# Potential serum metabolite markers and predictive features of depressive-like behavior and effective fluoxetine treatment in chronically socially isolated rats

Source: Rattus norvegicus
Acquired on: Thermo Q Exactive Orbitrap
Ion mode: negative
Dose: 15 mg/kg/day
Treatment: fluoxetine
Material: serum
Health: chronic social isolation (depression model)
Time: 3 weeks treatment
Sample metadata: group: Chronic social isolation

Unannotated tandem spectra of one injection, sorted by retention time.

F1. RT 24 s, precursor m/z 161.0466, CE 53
51.5284[72.7]
51.6301[66.8]
56.7554[63.3]
60.7959[66.0]
69.5498[71.3]
70.8898[68.7]
90.9405[72.9]
91.9749[100.0]
146.3313[72.9]

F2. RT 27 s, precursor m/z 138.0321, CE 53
58.4972[62.9]
81.0335[69.1]
84.6335[60.6]
91.9745[100.0]
100.3223[63.8]
124.6687[67.6]

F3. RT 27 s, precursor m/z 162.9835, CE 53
55.0868[93.9]
81.6908[99.0]
94.4782[94.8]
94.6618[100.0]
111.4203[93.4]
115.5487[99.3]
119.9489[93.6]
124.5038[94.5]
157.7637[92.8]

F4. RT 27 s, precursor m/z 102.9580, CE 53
56.4662[77.2]
71.0954[89.4]
77.3824[81.3]
85.0226[81.7]
85.1451[100.0]

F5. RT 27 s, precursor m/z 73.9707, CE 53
50.3004[99.5]
50.5296[88.6]
53.8736[100.0]

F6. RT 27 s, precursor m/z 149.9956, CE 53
57.9446[69.1]
66.8594[72.7]
76.4269[92.6]
89.1155[80.3]
89.2023[81.6]
90.1286[70.5]
119.5931[86.4]
134.7179[100.0]
140.9781[81.2]

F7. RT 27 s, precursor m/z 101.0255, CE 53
50.3025[70.7]
51.8009[73.9]
54.2749[93.1]
59.1597[91.4]
91.9742[100.0]

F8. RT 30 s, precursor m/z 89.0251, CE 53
71.0139[3.1]
87.0094[2.2]
89.0250[100.0]

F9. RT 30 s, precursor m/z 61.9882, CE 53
61.9882[100.0]

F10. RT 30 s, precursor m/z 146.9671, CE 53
61.9882[100.0]

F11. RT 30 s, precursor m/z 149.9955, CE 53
84.1111[58.2]
97.9890[74.7]
106.0062[70.8]
136.9339[88.9]
149.9955[100.0]

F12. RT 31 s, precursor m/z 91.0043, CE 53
59.0253[98.4]
63.4919[100.0]

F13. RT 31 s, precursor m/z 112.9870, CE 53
66.5411[14.3]
68.9923[19.8]
68.9956[100.0]
78.9234[17.2]
80.6466[16.5]
90.4384[15.7]
99.2917[16.5]
99.5539[15.4]
107.2493[17.4]
109.2409[16.0]

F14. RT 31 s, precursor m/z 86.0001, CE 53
51.2460[19.2]
51.5574[28.6]
51.6959[21.9]
68.5162[20.4]
80.6127[22.5]
86.0002[100.0]

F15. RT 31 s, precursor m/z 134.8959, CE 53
99.9270[54.1]
114.9501[18.2]
134.8959[100.0]

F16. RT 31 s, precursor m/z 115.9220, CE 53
54.1280[53.0]
59.7507[55.6]
85.2517[67.7]
90.3832[67.4]
99.9269[100.0]

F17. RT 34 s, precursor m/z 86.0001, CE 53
53.2085[100.0]

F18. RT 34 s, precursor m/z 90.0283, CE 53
53.3176[17.6]
64.4668[21.4]
90.0286[100.0]

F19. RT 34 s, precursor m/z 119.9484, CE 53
50.5510[3.6]
50.8279[4.3]
61.9884[100.0]
62.6264[4.2]
67.5224[4.2]

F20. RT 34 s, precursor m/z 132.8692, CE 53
105.9163[24.0]
120.0312[26.6]
122.0890[23.6]
132.8691[100.0]

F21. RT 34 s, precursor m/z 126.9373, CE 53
55.9677[83.6]
58.4524[90.2]
69.0214[82.1]
86.9488[99.8]
94.6288[95.1]
100.2803[100.0]

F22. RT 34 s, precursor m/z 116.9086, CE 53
50.1663[8.2]
79.8053[10.4]
94.6026[8.2]
97.3848[8.6]
99.9269[100.0]

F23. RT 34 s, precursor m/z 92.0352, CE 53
50.7209[32.8]
60.2735[38.1]
62.6510[33.8]
63.5370[38.5]
71.4277[37.8]
92.0354[100.0]

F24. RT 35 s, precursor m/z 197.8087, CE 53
53.8830[100.0]
56.1181[90.9]
62.1243[91.8]
88.9018[95.9]

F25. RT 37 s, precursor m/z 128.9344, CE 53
52.5052[100.0]
87.9688[99.9]

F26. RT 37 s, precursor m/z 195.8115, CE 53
50.5767[16.7]
70.3425[21.9]
75.5259[20.6]
84.2731[18.9]
133.8488[21.3]
138.6247[19.4]
159.5838[23.1]
160.8434[100.0]
195.8108[34.6]

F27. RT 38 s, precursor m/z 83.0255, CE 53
53.3911[47.5]
60.5826[64.2]
69.9721[51.8]
69.9762[57.0]
76.4130[54.9]
83.0259[100.0]

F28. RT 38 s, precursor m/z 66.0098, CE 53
56.1136[6.8]
66.0097[100.0]

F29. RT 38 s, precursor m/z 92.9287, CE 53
57.4349[44.7]
65.0143[100.0]
70.9202[47.5]
92.9284[56.8]

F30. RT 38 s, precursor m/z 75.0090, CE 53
69.0651[35.0]
69.7354[32.0]
75.0090[100.0]

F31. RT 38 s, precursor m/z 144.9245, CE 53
59.9198[49.5]
64.4272[53.2]
65.6068[61.1]
81.0559[51.0]
102.2144[63.7]
115.9221[100.0]

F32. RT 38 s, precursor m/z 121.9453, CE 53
51.2486[16.3]
53.9611[14.6]
61.9883[100.0]
65.2567[22.8]
65.3270[19.1]
79.1290[20.8]
102.9024[19.3]

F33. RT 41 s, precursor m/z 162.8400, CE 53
58.6266[74.3]
63.6933[70.5]
76.0097[72.9]
82.7143[74.1]
108.6316[80.6]
123.1945[90.2]
134.5035[100.0]

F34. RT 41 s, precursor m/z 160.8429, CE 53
91.9761[100.0]
101.2785[24.8]
103.0848[23.1]
160.8435[37.1]

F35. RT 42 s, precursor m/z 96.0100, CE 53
50.0033[63.8]
68.0142[100.0]
70.0762[51.4]

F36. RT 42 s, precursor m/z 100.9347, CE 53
53.1371[77.4]
61.5089[85.9]
67.1642[94.9]
87.7234[93.8]
93.2358[100.0]

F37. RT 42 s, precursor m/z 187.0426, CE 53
50.6200[73.0]
55.6879[70.5]
55.8253[74.6]
56.7019[74.5]
61.3248[92.8]
71.6537[76.8]
74.7149[92.8]
76.2193[74.2]
112.5095[90.6]
115.8348[100.0]
118.2404[81.6]
124.5768[98.8]
129.5248[97.7]
146.1232[92.9]
150.9928[95.7]
179.5980[97.1]
187.0424[97.0]

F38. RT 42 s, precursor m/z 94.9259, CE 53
50.3005[80.3]
55.2110[76.7]
55.2653[100.0]
60.1426[81.0]
61.4841[79.8]
67.1347[94.8]
72.2990[86.4]

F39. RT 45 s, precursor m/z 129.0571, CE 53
50.5296[61.9]
63.1246[83.6]
70.6627[90.1]
84.9439[86.3]
91.9744[100.0]
112.3859[92.9]

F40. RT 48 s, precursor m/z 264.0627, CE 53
58.9312[73.7]
75.7088[78.7]
95.3634[94.2]
99.0226[100.0]
113.8706[89.9]
133.4438[92.1]

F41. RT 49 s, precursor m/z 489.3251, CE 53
79.9577[22.4]
95.9531[12.7]
96.9610[100.0]
409.3687[3.5]
489.3259[26.6]

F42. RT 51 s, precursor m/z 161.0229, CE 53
74.0122[31.0]
91.9751[100.0]
122.0145[58.2]
134.9253[40.3]
153.0030[31.7]

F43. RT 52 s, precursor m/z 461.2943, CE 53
79.9577[24.3]
95.9531[12.5]
96.9611[100.0]
381.3370[4.3]
461.2946[27.6]

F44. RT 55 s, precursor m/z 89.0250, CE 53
71.0140[1.7]
72.4957[1.4]
76.1774[1.2]
79.2389[1.2]
87.0095[2.4]
89.0251[100.0]

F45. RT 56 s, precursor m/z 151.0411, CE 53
82.0060[6.7]
91.9767[8.5]
92.0226[13.0]
92.0276[17.8]
93.0309[53.4]
95.0147[23.5]
96.0180[44.3]
108.0229[20.4]
109.0264[53.5]
136.0179[16.8]
137.0211[100.0]

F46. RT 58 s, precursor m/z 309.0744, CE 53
55.0847[30.9]
91.9765[53.1]
96.9610[100.0]
161.0237[69.8]

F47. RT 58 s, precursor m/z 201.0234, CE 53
79.9577[39.0]
106.0437[25.5]
121.0674[100.0]
201.0236[42.7]

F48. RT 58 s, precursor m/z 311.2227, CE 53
79.9577[41.1]
119.0516[64.2]
133.0672[5.6]
170.0054[3.3]
183.0129[100.0]
197.0285[12.9]
249.2227[14.4]
293.2119[4.3]
311.2224[44.4]

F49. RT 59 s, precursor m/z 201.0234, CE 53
79.9577[37.5]
106.0437[5.6]
107.0470[21.9]
121.0672[9.6]
122.0706[100.0]

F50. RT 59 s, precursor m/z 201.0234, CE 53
79.9576[3.2]
81.9535[30.7]
81.9612[4.3]
106.0436[28.1]
108.0230[3.8]
121.0672[100.0]
123.0730[7.4]

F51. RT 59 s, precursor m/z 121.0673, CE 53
73.0081[3.3]
106.0437[32.4]
108.0229[8.3]
121.0673[100.0]

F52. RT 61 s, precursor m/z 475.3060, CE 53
71.0353[18.7]
79.9577[100.0]
135.1125[17.4]
234.8940[20.6]
252.7796[21.2]
267.9169[22.1]
296.8473[21.2]
429.2992[31.8]

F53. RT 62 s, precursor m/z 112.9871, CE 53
68.9958[100.0]
112.9870[4.2]

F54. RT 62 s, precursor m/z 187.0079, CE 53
79.9577[24.9]
106.0439[4.7]
107.0516[100.0]
123.0467[4.5]
125.0985[3.7]
187.0080[26.5]

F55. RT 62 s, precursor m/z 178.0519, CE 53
91.9730[6.9]
120.8387[6.0]
132.0470[7.2]
134.0625[100.0]
178.0520[92.9]

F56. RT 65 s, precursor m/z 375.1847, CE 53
52.8521[40.4]
58.4656[46.8]
79.6973[50.1]
79.9578[100.0]
89.3401[50.6]
125.7266[54.2]
140.0673[59.6]
146.0362[60.0]
152.6642[50.0]

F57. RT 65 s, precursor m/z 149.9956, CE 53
61.9420[29.2]
106.0057[75.3]
149.9956[100.0]

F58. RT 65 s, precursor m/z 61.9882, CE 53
61.9883[100.0]

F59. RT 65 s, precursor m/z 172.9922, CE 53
79.9577[10.7]
93.0354[100.0]
172.9922[19.0]

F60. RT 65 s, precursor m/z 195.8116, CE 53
51.8069[7.9]
53.8834[8.9]
60.8057[9.2]
60.8229[9.5]
81.8029[9.5]
109.6460[11.2]
137.9653[12.2]
140.6150[9.9]
160.8430[100.0]
177.6458[11.4]
195.8124[42.4]

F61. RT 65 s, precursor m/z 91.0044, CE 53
56.2860[82.9]
57.0761[82.2]
61.7566[67.9]
72.1865[100.0]

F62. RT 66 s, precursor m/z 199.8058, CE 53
55.9487[28.8]
74.0195[35.4]
91.9728[34.2]
114.0262[44.3]
136.0553[32.2]
162.0896[44.5]
162.8406[100.0]
164.8371[98.0]
199.8055[71.9]

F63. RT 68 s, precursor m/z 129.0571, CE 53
50.7052[30.7]
53.5951[31.2]
68.4095[38.9]
84.9435[54.9]
91.9752[100.0]
104.3675[36.4]

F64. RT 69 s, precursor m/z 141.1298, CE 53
71.9724[31.7]
72.9825[30.2]
85.0667[99.4]
141.1297[100.0]

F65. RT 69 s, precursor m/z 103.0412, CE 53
54.6013[38.8]
56.8512[49.6]
59.0136[100.0]
61.6265[38.4]
65.8071[41.9]
73.0297[65.6]
75.6665[51.3]
100.8804[42.8]

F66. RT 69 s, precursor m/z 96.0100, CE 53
50.0033[52.9]
52.9009[15.5]
68.0141[100.0]
96.0102[35.6]

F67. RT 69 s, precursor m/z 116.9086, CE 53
58.7305[11.1]
89.9063[15.1]
99.9270[100.0]
103.6891[12.4]

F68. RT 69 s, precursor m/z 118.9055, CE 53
52.0163[74.2]
55.5852[69.3]
57.4900[69.1]
69.7957[89.0]
88.0787[89.1]
91.5837[100.0]

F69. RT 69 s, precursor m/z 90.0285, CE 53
51.8087[32.5]
55.1771[33.3]
58.2026[34.7]
80.7647[37.5]
90.0285[100.0]

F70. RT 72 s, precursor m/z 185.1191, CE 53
59.0136[72.4]
60.0170[42.8]
86.0699[100.0]
114.1018[86.7]
142.1332[73.2]

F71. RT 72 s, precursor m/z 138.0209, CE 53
52.0344[8.0]
91.9748[15.5]
108.0229[72.6]
138.0209[100.0]

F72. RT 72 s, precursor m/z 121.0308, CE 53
54.8879[5.3]
65.1441[6.8]
75.3223[6.1]
79.4691[6.1]
88.1885[7.3]
93.0360[8.2]
121.0309[100.0]

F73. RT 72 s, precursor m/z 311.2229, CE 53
63.0665[41.7]
90.0675[45.8]
91.9745[100.0]
216.7773[60.2]
250.2260[52.3]
267.2124[52.5]
292.9763[47.4]

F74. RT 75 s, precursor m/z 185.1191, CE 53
54.0562[8.8]
57.0145[10.7]
59.0137[100.0]
91.9761[12.3]
124.1592[11.2]
